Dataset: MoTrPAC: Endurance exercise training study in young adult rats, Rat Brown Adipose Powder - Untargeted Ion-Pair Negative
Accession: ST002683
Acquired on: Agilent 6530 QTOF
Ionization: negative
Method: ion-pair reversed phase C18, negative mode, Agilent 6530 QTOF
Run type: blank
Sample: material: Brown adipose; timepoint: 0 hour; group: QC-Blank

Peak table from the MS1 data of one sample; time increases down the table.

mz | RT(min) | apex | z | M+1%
770.052 | 13.63 | 2.6e3 | - | -
662.036 | 13.63 | 2.5e3 | - | -
772.047 | 13.63 | 2.5e3 | - | -
804.054 | 13.63 | 2.1e3 | - | -
875.049 | 13.63 | 2.1e3 | - | -
872.065 | 13.63 | 1.8e3 | - | -
844.060 | 13.63 | 1.7e3 | - | -
874.056 | 13.63 | 1.6e3 | - | -
858.065 | 13.63 | 1.6e3 | - | -
781.044 | 13.64 | 3.5e3 | - | -
537.012 | 13.64 | 2.5e3 | - | -
648.030 | 13.64 | 2.5e3 | - | -
766.047 | 13.64 | 2.4e3 | - | -
824.059 | 13.64 | 2.0e3 | - | -
899.065 | 13.64 | 1.9e3 | - | -
499.010 | 13.64 | 1.7e3 | - | -
852.063 | 13.64 | 1.6e3 | - | -
919.047 | 13.64 | 1.6e3 | - | -
909.066 | 13.64 | 1.6e3 | - | -
887.052 | 13.64 | 1.5e3 | - | -
569.014 | 13.66 | 3.0e3 | - | -
826.029 | 13.66 | 2.4e3 | - | -
430.292 | 13.66 | 2.4e3 | - | -
820.052 | 13.66 | 2.4e3 | - | -
654.041 | 13.66 | 2.3e3 | - | -
808.054 | 13.66 | 2.3e3 | - | -
865.067 | 13.66 | 2.2e3 | - | -
816.057 | 13.66 | 2.0e3 | - | -
660.032 | 13.66 | 1.9e3 | - | -
594.032 | 13.66 | 1.5e3 | - | -
1066.938 | 13.66 | 1.4e3 | - | -
880.075 | 13.66 | 1.4e3 | - | -
817.057 | 13.68 | 2.9e3 | - | -
750.043 | 13.68 | 2.8e3 | - | -
776.050 | 13.68 | 2.6e3 | - | -
700.038 | 13.68 | 2.4e3 | - | -
678.037 | 13.68 | 2.2e3 | - | -
812.043 | 13.68 | 2.2e3 | - | -
588.020 | 13.68 | 1.8e3 | - | -
1080.956 | 13.68 | 1.4e3 | - | -
1039.227 | 13.68 | 1.3e3 | - | -
605.013 | 13.69 | 3.6e3 | - | -
671.028 | 13.69 | 3.4e3 | - | -
613.018 | 13.69 | 3.3e3 | - | -
744.045 | 13.69 | 2.9e3 | - | -
800.055 | 13.69 | 2.6e3 | - | -
459.092 | 13.69 | 2.6e3 | - | -
806.055 | 13.69 | 2.4e3 | - | -
836.055 | 13.69 | 2.0e3 | - | -
559.013 | 13.69 | 2.0e3 | - | -
640.028 | 13.69 | 1.9e3 | - | -
468.997 | 13.69 | 1.8e3 | - | -
497.004 | 13.69 | 1.7e3 | - | -
981.962 | 13.69 | 1.6e3 | - | -
880.053 | 13.69 | 1.3e3 | - | -
787.052 | 13.71 | 3.5e3 | 1 | 71
754.049 | 13.71 | 2.6e3 | - | -
702.036 | 13.71 | 2.5e3 | - | -
774.050 | 13.71 | 2.4e3 | - | -
760.045 | 13.71 | 2.4e3 | - | -
545.016 | 13.71 | 2.2e3 | - | -
814.042 | 13.71 | 2.1e3 | - | -
782.049 | 13.71 | 2.0e3 | - | -
666.027 | 13.71 | 2.0e3 | - | -
1124.208 | 13.71 | 1.9e3 | - | -
900.067 | 13.71 | 1.2e3 | - | -
752.040 | 13.73 | 2.9e3 | - | -
712.043 | 13.73 | 2.8e3 | - | -
734.048 | 13.73 | 2.7e3 | - | -
818.055 | 13.73 | 2.2e3 | - | -
802.054 | 13.73 | 2.1e3 | - | -
680.032 | 13.73 | 2.0e3 | - | -
521.006 | 13.73 | 1.9e3 | - | -
600.018 | 13.73 | 1.8e3 | - | -
352.245 | 13.73 | 1.7e3 | - | -
505.003 | 13.73 | 1.7e3 | - | -
511.004 | 13.73 | 1.5e3 | - | -
126.988 | 13.73 | 1.4e3 | - | -
493.001 | 13.73 | 1.4e3 | - | -
540.315 | 13.74 | 3.2e3 | - | -
623.011 | 13.74 | 2.9e3 | - | -
539.003 | 13.74 | 2.5e3 | - | -
762.041 | 13.74 | 2.4e3 | - | -
831.063 | 13.74 | 2.2e3 | - | -
838.057 | 13.74 | 2.0e3 | - | -
850.061 | 13.74 | 1.9e3 | - | -
870.067 | 13.74 | 1.9e3 | - | -
893.049 | 13.74 | 1.2e3 | - | -
663.021 | 13.76 | 3.8e3 | - | -
685.027 | 13.76 | 3.4e3 | 1 | 70
746.044 | 13.76 | 2.8e3 | - | -
543.017 | 13.76 | 2.7e3 | - | -
834.046 | 13.76 | 2.7e3 | - | -
607.011 | 13.76 | 2.6e3 | - | -
634.025 | 13.76 | 2.5e3 | - | -
756.046 | 13.76 | 2.5e3 | - | -
790.049 | 13.76 | 2.3e3 | - | -
648.022 | 13.76 | 2.2e3 | - | -
866.075 | 13.76 | 2.0e3 | - | -
503.003 | 13.76 | 1.8e3 | - | -
857.057 | 13.76 | 1.7e3 | - | -
580.392 | 13.76 | 1.7e3 | - | -
896.992 | 13.76 | 1.6e3 | - | -
529.007 | 13.76 | 1.5e3 | - | -
588.028 | 13.76 | 1.3e3 | - | -
445.302 | 13.78 | 3.3e3 | - | -
515.314 | 13.78 | 3.2e3 | - | -
705.023 | 13.78 | 3.0e3 | - | -
758.045 | 13.78 | 2.9e3 | - | -
561.009 | 13.78 | 2.8e3 | - | -
698.040 | 13.78 | 2.5e3 | - | -
593.012 | 13.78 | 2.3e3 | - | -
796.496 | 13.78 | 2.2e3 | - | -
786.050 | 13.78 | 2.2e3 | - | -
911.014 | 13.78 | 2.1e3 | - | -
559.005 | 13.78 | 1.8e3 | - | -
638.022 | 13.78 | 1.5e3 | - | -
580.028 | 13.78 | 1.3e3 | - | -
881.052 | 13.78 | 1.2e3 | - | -
884.060 | 13.78 | 1.2e3 | - | -
635.015 | 13.79 | 3.2e3 | - | -
141.017 | 13.79 | 3.1e3 | - | -
782.480 | 13.79 | 3.0e3 | - | -
834.058 | 13.79 | 2.4e3 | - | -
565.006 | 13.79 | 2.1e3 | 1 | 59
670.031 | 13.79 | 1.9e3 | - | -
854.057 | 13.79 | 1.9e3 | - | -
865.058 | 13.79 | 1.9e3 | - | -
892.071 | 13.79 | 1.4e3 | - | -
62.987 | 13.79 | 1.4e3 | - | -
864.064 | 13.79 | 1.3e3 | - | -
898.057 | 13.79 | 1.2e3 | - | -
712.411 | 13.81 | 2.1e3 | - | -
810.055 | 13.81 | 2.0e3 | - | -
856.054 | 13.81 | 2.0e3 | - | -
848.061 | 13.81 | 1.8e3 | - | -
901.051 | 13.81 | 1.4e3 | - | -
650.012 | 13.81 | 1.4e3 | - | -
699.017 | 13.83 | 2.8e3 | - | -
115.920 | 13.83 | 2.6e3 | - | -
700.024 | 13.83 | 2.2e3 | - | -
545.007 | 13.83 | 1.9e3 | - | -
1066.937 | 13.83 | 1.7e3 | - | -
817.046 | 13.83 | 1.7e3 | - | -
890.071 | 13.83 | 1.3e3 | - | -
667.020 | 13.84 | 2.7e3 | - | -
653.019 | 13.84 | 2.6e3 | - | -
812.021 | 13.84 | 2.1e3 | - | -
601.011 | 13.84 | 1.9e3 | - | -
628.023 | 13.84 | 1.8e3 | - | -
954.055 | 13.84 | 1.7e3 | - | -
796.054 | 13.84 | 1.7e3 | - | -
527.006 | 13.84 | 1.5e3 | - | -
876.068 | 13.84 | 1.4e3 | - | -
1189.046 | 13.84 | 1.3e3 | - | -
792.047 | 13.86 | 2.0e3 | - | -
722.038 | 13.86 | 1.8e3 | - | -
862.053 | 13.86 | 1.8e3 | 1 | 87
798.040 | 13.86 | 1.8e3 | - | -
549.006 | 13.86 | 1.5e3 | - | -
649.014 | 13.88 | 2.8e3 | - | -
647.015 | 13.88 | 2.8e3 | - | -
791.040 | 13.88 | 2.4e3 | - | -
712.026 | 13.88 | 2.0e3 | - | -
784.055 | 13.88 | 1.8e3 | - | -
933.041 | 13.88 | 1.7e3 | - | -
525.002 | 13.88 | 1.7e3 | - | -
824.057 | 13.88 | 1.6e3 | - | -
807.040 | 13.88 | 1.6e3 | - | -
1015.046 | 13.88 | 1.4e3 | - | -
844.056 | 13.88 | 1.3e3 | - | -
905.044 | 13.88 | 1.3e3 | - | -
898.070 | 13.88 | 1.2e3 | - | -
514.360 | 13.89 | 2.7e3 | - | -
685.019 | 13.89 | 2.3e3 | - | -
752.043 | 13.89 | 2.1e3 | - | -
954.251 | 13.89 | 1.9e3 | - | -
684.028 | 13.89 | 1.6e3 | - | -
849.043 | 13.89 | 1.6e3 | - | -
1165.925 | 13.89 | 1.4e3 | - | -
1013.027 | 13.89 | 1.3e3 | - | -
1103.051 | 13.89 | 1.3e3 | - | -
542.999 | 13.89 | 1.2e3 | - | -
744.031 | 13.91 | 2.0e3 | - | -
642.035 | 13.91 | 1.7e3 | - | -
1007.041 | 13.91 | 1.6e3 | - | -
867.063 | 13.91 | 1.6e3 | - | -
768.052 | 13.91 | 1.6e3 | - | -
858.053 | 13.91 | 1.2e3 | - | -
742.033 | 13.93 | 1.7e3 | - | -
780.035 | 13.93 | 1.7e3 | - | -
859.039 | 13.93 | 1.5e3 | - | -
882.067 | 13.93 | 1.4e3 | - | -
828.787 | 13.93 | 1.4e3 | - | -
1080.951 | 13.93 | 1.3e3 | - | -
1039.034 | 13.94 | 2.9e3 | - | -
472.260 | 13.94 | 2.4e3 | - | -
100.934 | 13.94 | 2.4e3 | - | -
391.288 | 13.94 | 2.3e3 | - | -
1177.051 | 13.94 | 2.1e3 | 1 | 50
